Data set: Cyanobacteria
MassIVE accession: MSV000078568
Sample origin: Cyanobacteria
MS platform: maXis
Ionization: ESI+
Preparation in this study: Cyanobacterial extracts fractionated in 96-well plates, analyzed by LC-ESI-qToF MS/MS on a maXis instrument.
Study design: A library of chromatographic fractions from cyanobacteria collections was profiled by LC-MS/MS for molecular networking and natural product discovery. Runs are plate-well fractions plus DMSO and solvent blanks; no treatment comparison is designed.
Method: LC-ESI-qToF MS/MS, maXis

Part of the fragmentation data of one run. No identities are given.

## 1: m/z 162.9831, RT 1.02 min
84.9558 20
105.9776 86
114.9847 44
115.9614 19
116.9027 19
116.9687 36
117.9754 30
120.9819 19
123.9886 41
126.9662 25
130.9447 21
134.9448 19
144.9852 100
149.9433 20

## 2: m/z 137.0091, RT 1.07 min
90.9811 9
92.0072 6
97.9927 100
98.9937 7
99.9852 7
100.0031 6
106.9973 87
107.9906 8
108.9939 7
114.9826 11
116.0030 22
117.0049 7
124.0200 7
125.0061 7

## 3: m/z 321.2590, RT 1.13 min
98.0304 6
105.0897 7
134.9704 7
162.9716 100
163.9743 10
164.9699 13
180.9848 24
182.9844 6
198.9998 7
209.9739 7
240.9872 55
242.9780 14
243.9704 6
244.0145 7

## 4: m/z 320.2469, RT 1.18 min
123.9556 6
147.9530 16
157.0341 8
162.9721 100
163.9747 13
164.9687 12
180.9836 13
204.0038 6
240.9856 67
241.9879 12
242.9842 6
244.9750 14
258.9962 7
259.0410 8

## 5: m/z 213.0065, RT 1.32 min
97.9914 20
98.9820 4
106.9977 26
116.0025 7
117.0016 3
128.9985 3
135.0502 5
137.0007 100
137.9971 11
146.0050 62
147.0570 3
168.0609 4
176.0074 28
177.0105 6

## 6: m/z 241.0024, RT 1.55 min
97.0360 7
125.0929 6
137.0015 7
149.9651 7
152.9461 7
161.9660 6
162.9727 100
163.9816 12
164.9726 6
165.0633 5
167.9603 6
180.9816 12
183.0224 6
200.0408 5

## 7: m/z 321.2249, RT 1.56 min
162.9730 100
163.9719 8
164.9704 8
166.9623 12
180.9799 8
219.1071 8
240.7922 9
240.9856 37
241.9905 6
242.9815 14
244.9921 9
282.1205 7
290.9810 6
319.2171 6

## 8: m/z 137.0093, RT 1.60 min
89.9762 9
90.0023 8
95.9334 7
97.9927 100
100.0032 8
106.9985 96
108.0031 7
109.0128 9
115.0008 8
116.0040 45
116.0790 9
119.9993 7
125.0065 8
134.9800 12

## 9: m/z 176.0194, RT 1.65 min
97.9919 90
101.0010 27
106.9980 100
107.9955 6
108.9949 7
116.0031 38
116.9700 7
118.9533 8
126.0473 7
136.9997 67
137.9993 17
146.0037 7
147.0037 19
158.0009 7

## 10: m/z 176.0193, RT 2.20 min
89.9739 12
97.9925 96
98.9930 11
99.9882 11
101.0015 40
106.9976 100
108.0014 14
116.0023 55
133.0306 12
136.9780 13
137.0012 54
137.9983 11
146.0033 32
158.9756 13

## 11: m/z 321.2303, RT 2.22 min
69.9848 5
155.8170 6
162.9733 100
163.9700 5
164.9674 11
180.9839 15
206.9367 6
239.1271 6
240.9884 42
241.9965 7
242.9773 6
244.9420 6
244.9731 6
319.1732 8

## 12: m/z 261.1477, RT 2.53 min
94.0091 65
123.1150 47
134.9635 51
140.9505 50
172.0837 56
178.9438 100
180.9462 81
185.9823 50
208.9398 53
209.0060 47
214.0280 51
218.9549 69
219.9345 96
225.1371 50

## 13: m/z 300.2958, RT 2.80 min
139.9994 31
140.1405 32
162.9722 100
221.1121 38
223.9379 38
224.0514 30
240.9869 42
243.0889 28
256.0069 30
257.1738 28
257.9768 30
258.1290 34
262.0030 32
282.1435 31

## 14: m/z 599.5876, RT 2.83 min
140.1469 95
210.1153 77
232.1188 70
287.9297 66
319.8846 66
421.1424 66
460.3427 64
460.4196 100
500.5521 69
505.2967 64
519.4863 92
520.4999 69
535.1364 66
539.9955 66

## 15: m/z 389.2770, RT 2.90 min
136.9736 17
175.0783 17
182.1051 17
186.0747 17
203.0781 18
214.9838 26
297.0896 19
308.9715 100
328.1100 22
346.1219 19
351.0888 19
369.2787 17
374.2713 21
387.2376 40

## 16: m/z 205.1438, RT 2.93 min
67.9337 18
125.9780 12
133.0648 11
136.1196 12
162.9692 100
163.1227 12
164.1156 12
166.1412 15
166.9925 20
167.0891 16
178.0905 16
178.1155 63
203.0626 14
203.1157 13

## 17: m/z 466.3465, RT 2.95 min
136.0656 7
227.1751 8
252.1467 12
337.2511 15
338.2496 22
391.0583 8
402.3998 8
412.2839 100
413.2859 28
414.2834 11
423.2033 8
430.2935 83
431.2966 11
448.3057 16

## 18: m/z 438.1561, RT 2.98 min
233.0842 72
304.2256 100
305.9089 79
327.0942 72
351.1560 72
357.1338 86
359.1753 75
360.1444 73
370.9789 76
372.3794 73
398.1117 73
408.0774 73
421.1018 82
436.2223 75

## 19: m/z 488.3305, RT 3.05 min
227.1212 82
279.1623 97
334.9113 60
373.1512 61
390.1376 84
410.1298 81
410.2024 69
413.2626 88
414.2705 90
415.2850 82
417.2260 64
439.1258 58
466.2841 90
470.2761 100

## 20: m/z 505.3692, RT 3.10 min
103.9544 76
163.9959 78
199.0453 91
208.0584 76
209.1356 88
231.1798 73
267.1396 79
297.1994 90
304.9082 100
315.9527 91
387.0543 75
438.2558 76
502.1031 88
503.2423 82

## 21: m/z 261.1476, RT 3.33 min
137.9955 55
158.9622 64
162.9704 63
167.1022 56
174.9519 55
179.9564 54
180.9387 100
181.1140 55
182.1643 54
185.8251 53
202.0131 61
206.9395 54
221.0468 52
237.9544 56

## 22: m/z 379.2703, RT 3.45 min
141.9937 87
151.0756 89
154.9854 100
181.0855 96
194.0752 93
211.0881 93
220.9722 96
234.9621 89
235.0810 83
237.1147 89
267.1204 91
297.0785 85
300.8882 100
300.9227 91

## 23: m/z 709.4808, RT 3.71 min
185.1391 83
194.9416 79
252.1648 71
328.8672 71
356.8927 94
460.8337 71
468.2420 69
551.2925 90
551.8113 71
559.1713 98
595.2302 79
598.8387 79
613.1745 100
707.1469 98

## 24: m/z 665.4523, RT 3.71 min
114.0696 93
147.1099 89
148.0335 98
153.1378 81
226.9384 100
270.9731 83
358.9901 87
386.8661 87
464.8802 85
528.7601 87
608.7273 81
623.8412 93
625.7466 80
646.3257 80

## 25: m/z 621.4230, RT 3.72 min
149.8918 70
159.1211 70
246.1113 86
320.8927 100
383.0237 70
388.9868 75
467.0756 80
484.9654 84
529.2087 71
534.0593 84
541.8700 89
544.1565 86
545.0947 75
580.6945 75

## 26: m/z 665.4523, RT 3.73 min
185.1500 81
188.9090 94
266.9162 77
275.0280 89
282.9062 75
301.1099 72
314.8781 77
387.1599 96
439.2014 75
460.4495 100
538.0040 81
544.8162 75
546.2755 98
590.2734 75

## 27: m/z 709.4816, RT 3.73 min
150.0576 95
243.0517 77
273.1103 89
379.0300 77
380.8612 91
438.1925 79
481.1818 77
509.7851 75
546.4807 100
568.9990 71
592.2819 80
642.2290 71
664.2340 93
706.4825 84

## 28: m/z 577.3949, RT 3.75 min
143.9884 61
152.9458 60
191.1174 69
239.1669 60
315.9631 71
419.2168 59
477.7039 57
490.1027 58
499.1626 100
505.8962 62
540.6754 69
574.3045 59
575.3184 61
575.7955 67

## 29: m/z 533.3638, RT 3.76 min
96.9711 70
225.2804 80
282.8994 91
318.9667 76
326.8995 70
345.1433 76
374.8334 70
410.8438 83
419.2451 76
420.1544 72
480.8323 72
491.1431 80
509.8432 81
531.2985 100

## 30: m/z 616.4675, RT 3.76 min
143.0775 52
185.1539 93
186.1492 35
215.9716 46
265.1565 48
341.2020 40
368.9381 37
456.8135 53
461.1542 35
461.8768 65
486.0442 44
493.9037 43
599.3914 100
599.4476 37

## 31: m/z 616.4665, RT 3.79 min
107.0431 21
158.9704 23
185.1510 100
226.9383 25
367.1586 20
376.8629 25
442.3264 21
461.8082 21
463.2592 22
485.0310 25
537.1113 21
542.1802 20
599.3932 31
614.3491 25

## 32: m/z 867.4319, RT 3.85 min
341.1946 7
391.2550 8
453.1642 100
453.2430 8
454.1701 33
455.1677 17
456.1747 20
508.8370 8
609.6900 7
732.9250 7
746.5663 8
776.3818 9
776.9421 7
809.7915 8

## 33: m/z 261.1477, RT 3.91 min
125.0638 68
126.9472 72
138.8994 79
145.0724 61
154.0382 63
180.9599 67
183.9766 72
184.0278 100
184.9686 70
187.0942 71
199.1689 87
201.1286 76
205.0883 72
216.9497 59

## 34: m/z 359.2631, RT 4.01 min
118.9440 70
194.9806 82
212.9894 100
218.1239 82
236.1203 73
238.0111 76
279.1944 85
280.0080 69
282.9048 97
288.9256 92
308.8853 81
323.0177 66
340.3534 68
356.2641 69

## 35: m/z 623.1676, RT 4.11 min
185.0689 50
219.1335 50
230.9258 48
332.0878 41
340.3647 42
380.0966 41
382.1079 41
385.8768 56
418.8464 43
418.8996 44
424.0983 100
425.0237 47
490.8571 47
601.0087 43

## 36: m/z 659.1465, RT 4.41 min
222.0181 25
224.0159 8
380.1005 10
424.0945 100
425.0964 25
426.0904 29
499.6048 9
565.0754 8
579.1434 15
623.1251 60
624.1310 13
625.1194 35
626.1223 15
657.1953 9

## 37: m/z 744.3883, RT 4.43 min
164.1058 72
315.1788 84
408.1894 82
437.8391 81
518.7540 77
584.5436 91
592.2488 74
615.2671 74
620.2832 100
620.8038 70
664.4504 72
676.7737 72
678.7271 86
692.8464 77

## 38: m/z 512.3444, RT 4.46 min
201.0584 70
292.1910 72
310.1954 67
339.8915 70
343.2351 76
344.1945 70
380.1320 75
405.1802 100
410.1350 84
415.1483 75
453.2694 69
465.2591 70
466.2464 70
509.3727 79

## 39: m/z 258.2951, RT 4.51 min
101.9466 59
115.0711 35
134.9590 44
151.0835 34
162.9710 100
179.9606 42
189.0952 35
189.1680 50
197.9740 33
207.1762 44
209.9857 43
210.1818 34
236.1205 36
256.2615 44

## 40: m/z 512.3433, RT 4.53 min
127.0730 83
209.0436 42
213.9468 42
223.1261 56
226.9477 43
287.1133 50
289.9464 40
344.2000 100
350.2251 46
372.0072 52
434.1403 40
463.8687 41
497.9200 55
510.2576 56

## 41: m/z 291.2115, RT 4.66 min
123.1174 49
127.1471 48
144.0986 56
152.9467 52
155.0777 52
158.1212 63
160.1297 88
188.0922 73
230.9634 56
273.0943 50
273.2154 100
289.1777 72
289.2063 88
289.2962 57

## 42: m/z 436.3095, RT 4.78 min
192.1015 68
244.9331 83
248.9458 67
282.9270 64
318.9108 72
321.9498 71
339.0154 100
357.9210 83
361.1024 64
361.1968 71
361.2233 75
372.1805 70
417.2274 84
434.2915 91

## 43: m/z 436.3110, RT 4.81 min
188.9202 100
266.0264 83
282.9094 68
294.8951 70
299.9684 68
300.0580 83
323.1113 68
342.0710 85
342.9292 89
369.1531 67
370.1518 83
385.8537 85
389.1840 76
415.7934 89

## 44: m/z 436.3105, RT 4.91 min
216.9265 60
235.1795 58
264.9236 84
282.9065 77
288.9272 54
339.8950 57
359.8849 61
371.1666 100
373.8829 59
376.3345 76
390.1620 64
426.7613 55
433.3672 73
434.2907 54

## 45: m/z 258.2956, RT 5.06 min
82.0154 29
119.0871 29
129.0886 30
137.0966 36
149.9916 30
162.9667 56
178.9441 52
179.9598 89
214.9186 28
219.1007 30
225.2623 32
233.9354 29
256.2609 78
256.3018 100

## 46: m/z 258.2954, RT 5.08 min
111.1111 28
123.0754 29
137.0935 29
162.9705 46
169.1540 28
178.9406 58
179.9617 100
197.9732 54
198.9304 29
204.1376 31
212.9262 29
214.9146 28
217.0877 30
256.2665 42

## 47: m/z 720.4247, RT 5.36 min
135.0423 45
224.1649 48
291.1677 43
301.1689 43
358.0825 46
431.2505 100
432.2502 56
569.2703 43
618.7325 49
624.7573 58
638.7492 45
641.9373 43
667.7686 45
702.3610 59

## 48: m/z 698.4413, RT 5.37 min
80.9573 4
99.0428 15
149.0817 4
164.1050 57
165.1049 19
226.9462 5
262.1462 9
290.1380 100
291.1402 39
385.2204 4
417.2332 27
418.2344 11
544.3377 17
545.3413 9

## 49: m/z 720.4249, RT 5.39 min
166.0824 46
210.8026 42
268.0653 46
312.1134 100
346.1390 41
348.1898 40
470.2601 39
482.0424 41
556.2614 68
570.3293 50
609.3712 46
613.7468 45
654.7938 39
674.7294 41

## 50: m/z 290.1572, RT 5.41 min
77.0322 7
99.0430 43
100.0449 7
131.9584 7
152.9385 8
160.1361 13
164.1057 100
164.1336 8
165.1072 18
203.1122 7
217.1199 6
241.9236 7
262.1369 6
273.2153 11

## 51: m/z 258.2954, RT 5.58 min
93.0698 49
101.9481 48
124.0066 41
134.9564 39
169.9780 38
178.0615 47
179.9646 70
187.1786 40
189.1650 100
190.1694 47
197.9732 43
198.0581 40
240.2625 60
256.3076 40

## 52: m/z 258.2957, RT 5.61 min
117.0352 56
129.0912 61
162.9757 56
174.0109 64
178.9428 100
179.9604 77
189.1662 59
193.9789 51
197.9756 51
199.9564 52
201.1938 59
219.9299 61
237.2873 57
241.1599 72

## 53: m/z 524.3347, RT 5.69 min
149.0815 12
163.1005 12
164.1068 35
179.1431 23
186.0876 53
209.0952 11
223.1293 100
301.1755 11
396.2087 23
397.2063 15
414.2233 90
415.2161 13
443.1665 13
487.2914 11

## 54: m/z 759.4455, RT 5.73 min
226.9509 57
262.9997 42
277.1516 38
397.2057 53
415.2154 47
467.1969 38
487.8590 41
625.6681 37
682.9440 39
702.6144 36
715.3557 39
741.3796 100
742.3851 72
743.3798 54

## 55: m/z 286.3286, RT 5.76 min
103.0693 58
149.1275 56
166.9682 77
191.1751 66
231.2037 69
236.9496 61
242.1927 69
243.1352 82
243.2283 56
244.2569 56
252.1299 60
266.1458 56
284.1694 56
284.2975 100

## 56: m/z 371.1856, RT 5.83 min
129.0504 49
173.0774 49
214.9134 100
226.9427 54
232.9152 52
234.9903 52
238.0358 55
258.2827 61
280.8714 54
288.9116 91
291.8370 59
293.9250 54
305.8776 50
338.2640 49

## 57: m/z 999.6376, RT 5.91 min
336.1847 92
353.0911 85
380.9589 71
399.9530 77
429.2692 75
474.8426 83
484.7864 92
578.2427 88
615.6080 81
676.0803 85
787.0400 100
913.2648 75
920.0862 85
982.9388 96

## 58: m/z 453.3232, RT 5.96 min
121.0631 79
155.0922 84
340.2064 86
345.1951 84
351.1938 88
351.6967 77
362.2140 91
389.2224 82
391.3850 84
397.3175 100
397.9286 93
442.3015 86
450.7887 77
451.2179 88

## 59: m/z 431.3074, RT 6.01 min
133.0828 55
140.0655 35
177.1097 100
219.1218 42
221.1364 55
226.9498 87
318.1928 52
329.1927 38
330.1974 40
373.0479 34
374.2321 58
398.2430 34
428.2677 67
429.3163 78

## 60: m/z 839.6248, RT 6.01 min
134.0865 16
209.0120 21
220.9315 15
316.9231 16
419.1847 14
450.9881 15
467.2657 16
570.3440 18
675.8936 22
682.7774 16
702.8599 15
735.6608 15
771.1957 16
837.5557 100

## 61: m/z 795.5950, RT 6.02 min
129.9860 25
131.0684 26
175.0363 22
178.1095 26
239.9497 24
252.9433 24
291.2289 27
295.1958 23
357.9582 25
375.0884 24
543.2710 23
607.3541 25
657.2310 26
793.5299 100

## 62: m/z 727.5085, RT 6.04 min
178.1334 75
200.1055 90
217.1083 76
226.9598 66
247.1994 73
309.1690 75
345.2364 75
362.9195 80
436.8068 85
473.1264 90
482.4012 80
512.8370 81
570.8337 100
654.4684 76

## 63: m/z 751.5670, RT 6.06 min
117.0717 19
133.0858 19
221.1298 22
244.0211 19
256.1601 22
273.1797 19
296.1747 19
324.2283 19
418.8955 19
419.1929 20
441.2690 24
459.2209 19
720.5859 22
749.5075 100

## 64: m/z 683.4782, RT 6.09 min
179.9685 58
197.0877 64
199.0906 67
226.9501 93
356.9274 64
358.8854 65
440.8387 63
559.3229 85
564.2859 59
603.3160 100
623.2360 85
641.2463 70
650.9603 63
680.4887 73

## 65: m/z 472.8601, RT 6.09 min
133.0813 48
244.1518 45
247.0495 42
247.2069 40
253.0606 42
276.1535 40
301.2141 55
313.1646 41
362.0861 46
396.8821 74
405.1642 47
409.2649 44
453.8290 46
464.3210 100

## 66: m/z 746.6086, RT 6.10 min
112.1142 78
114.0487 76
161.1388 98
163.1104 76
235.2774 78
245.0701 72
247.2047 63
345.9100 70
437.1482 67
648.8141 67
666.4581 82
729.5093 100
729.5530 64
743.3902 94

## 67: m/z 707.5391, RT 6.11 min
133.0882 10
177.1094 18
247.2152 11
279.2097 12
291.2352 19
301.1380 10
335.1249 11
336.1226 13
503.2462 10
552.7620 11
575.0071 10
663.7632 10
686.5430 10
705.4749 100

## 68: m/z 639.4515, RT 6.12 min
147.0474 53
177.1202 66
222.1314 53
226.9643 68
335.1260 100
336.1299 64
418.8753 54
419.3398 55
466.2468 62
491.9208 64
500.1746 66
527.8097 56
528.8528 56
541.3385 100

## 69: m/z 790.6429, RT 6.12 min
177.1096 54
243.9403 52
263.7330 66
265.1701 72
316.0204 62
393.1992 66
461.0698 52
519.7474 59
525.2841 52
643.2241 52
655.0493 68
727.4641 100
771.5498 59
788.5112 53

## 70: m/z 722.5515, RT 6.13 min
134.0865 87
158.9633 82
181.1907 84
247.2108 82
248.2051 75
315.9422 78
339.8548 100
379.9806 100
424.7820 95
439.1437 73
471.2151 75
514.7411 75
679.2667 73
720.3831 76

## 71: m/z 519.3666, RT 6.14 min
144.0788 52
177.1411 58
183.2105 49
219.1128 49
221.1370 68
235.0573 52
265.1600 60
284.2336 54
362.7334 48
508.3457 88
508.8390 100
516.3273 71
516.8465 48
517.3620 87

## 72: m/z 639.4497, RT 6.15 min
158.9656 78
199.1212 82
217.0935 88
245.1196 76
270.9734 86
279.1195 100
335.1258 84
363.2453 80
371.2242 78
375.1961 78
404.2107 82
408.7933 80
503.8574 78
536.0302 86

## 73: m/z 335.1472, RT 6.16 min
91.0506 8
143.9121 5
147.0207 4
199.9055 4
233.1540 5
240.2689 14
251.9122 5
258.2836 11
294.0818 6
303.0852 5
332.3288 92
333.1532 6
333.2069 5
333.3330 100

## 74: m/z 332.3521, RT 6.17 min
55.0856 30
131.0842 30
149.0196 23
152.9434 27
152.9853 24
197.9685 21
213.9175 34
239.2040 23
240.2675 100
241.2714 21
271.7176 20
285.9204 20
314.1440 20
330.1609 22

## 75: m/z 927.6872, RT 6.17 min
285.0528 81
301.1479 63
445.1696 86
469.1385 60
534.2621 68
591.2894 65
765.7493 65
849.9179 68
853.3331 67
860.5402 62
884.7275 67
907.2047 100
924.2490 78
925.6482 70

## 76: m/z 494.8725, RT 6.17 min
158.9605 54
166.0900 57
178.1040 59
218.1034 55
232.1249 65
284.1429 59
335.0174 58
351.1970 56
373.7094 51
392.7488 56
395.7263 58
469.2765 55
486.3338 69
486.8244 100

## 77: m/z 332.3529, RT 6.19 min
91.0509 33
240.2655 100
241.2706 32
293.0077 10

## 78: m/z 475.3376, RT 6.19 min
133.0791 70
144.0721 34
188.0974 35
232.1260 38
243.1511 45
301.2197 39
307.1738 35
373.2085 40
434.1151 37
446.2201 44
464.3159 100
464.8184 49
472.8202 68
473.3398 58

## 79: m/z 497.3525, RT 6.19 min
133.0885 34
155.0983 43
166.0875 34
177.1147 36
199.1268 35
210.0433 34
323.2247 64
406.7878 36
486.3157 41
486.8436 36
487.7267 45
494.5635 34
494.8362 100
495.3307 41

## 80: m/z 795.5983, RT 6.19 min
134.0933 23
176.0594 21
220.1717 19
226.9604 25
278.1860 20
450.9836 21
541.6899 22
604.3017 22
674.2745 22
728.4335 22
728.8580 22
791.5858 20
792.3243 20
793.5254 100

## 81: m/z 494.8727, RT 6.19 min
133.0879 47
177.1120 33
199.1240 33
232.1249 97
265.1600 54
271.0782 38
353.2215 32
364.2209 38
395.2196 54
409.2603 36
424.8554 33
475.3018 42
486.3274 55
486.8214 100

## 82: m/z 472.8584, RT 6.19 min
133.0821 28
166.0901 32
183.2054 43
210.1226 32
218.0946 34
232.1189 28
254.1395 46
373.2140 60
373.7138 34
384.2405 33
422.3934 35
464.3112 100
464.8105 57
465.3528 30

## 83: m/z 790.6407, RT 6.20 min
133.0857 73
237.1461 67
331.1961 64
419.8326 81
476.0310 66
479.0669 67
548.3528 100
568.8568 77
591.3477 69
634.9465 66
683.7342 72
708.7733 75
764.1806 78
778.9413 83

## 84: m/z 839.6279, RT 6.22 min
220.9372 65
260.9281 54
442.2599 61
512.8004 53
514.0452 53
554.8502 85
569.8350 60
666.0768 56
718.9404 71
763.2454 75
774.8470 60
816.8304 64
837.5423 100
837.6174 64

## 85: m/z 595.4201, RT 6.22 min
141.0470 66
157.8311 66
158.9806 62
253.9221 75
302.1089 76
389.8669 62
406.2460 66
497.3158 74
509.2587 93
509.3000 62
563.8643 71
571.3325 100
572.8940 61
593.2366 64

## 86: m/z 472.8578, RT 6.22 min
112.0803 23
133.0834 44
199.1211 27
221.1378 40
262.1255 26
320.6861 23
373.2047 79
373.7075 51
374.1982 26
420.2975 25
453.8307 26
464.3134 100
464.8158 33
465.3195 42

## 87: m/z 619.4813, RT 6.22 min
121.0676 28
219.2011 20
265.1587 25
305.9262 21
332.9405 19
343.2088 21
350.1981 21
351.1559 22
370.8983 19
448.3204 22
459.2759 21
487.7486 19
609.2974 20
617.4232 100

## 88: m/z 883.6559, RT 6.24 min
226.9471 41
253.1330 54
340.8751 37
608.1876 37
637.7429 40
681.8565 37
711.0958 37
721.0767 41
755.1948 47
768.7648 43
800.9752 43
880.5281 51
880.6516 64
881.5421 100

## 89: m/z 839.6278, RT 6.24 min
190.0432 81
200.9565 54
226.9475 67
245.1445 56
288.9066 56
301.1376 58
301.1859 58
403.9186 64
481.1906 56
584.2639 61
835.6182 100
836.6094 57
837.4309 57
837.5524 71

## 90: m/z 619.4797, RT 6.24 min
297.1650 23
313.1288 31
317.1106 24
351.2939 23
371.0056 29
402.8393 42
419.1721 26
467.3383 23
496.7257 23
529.8228 24
585.8784 45
594.3375 26
617.2772 26
617.4213 100

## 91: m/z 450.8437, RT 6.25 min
155.0960 42
166.0926 69
177.1091 56
188.1064 46
196.1274 42
199.1254 39
207.0569 47
298.1718 39
351.7010 100
352.2048 42
431.0435 45
442.2909 94
443.3051 43
448.7798 39
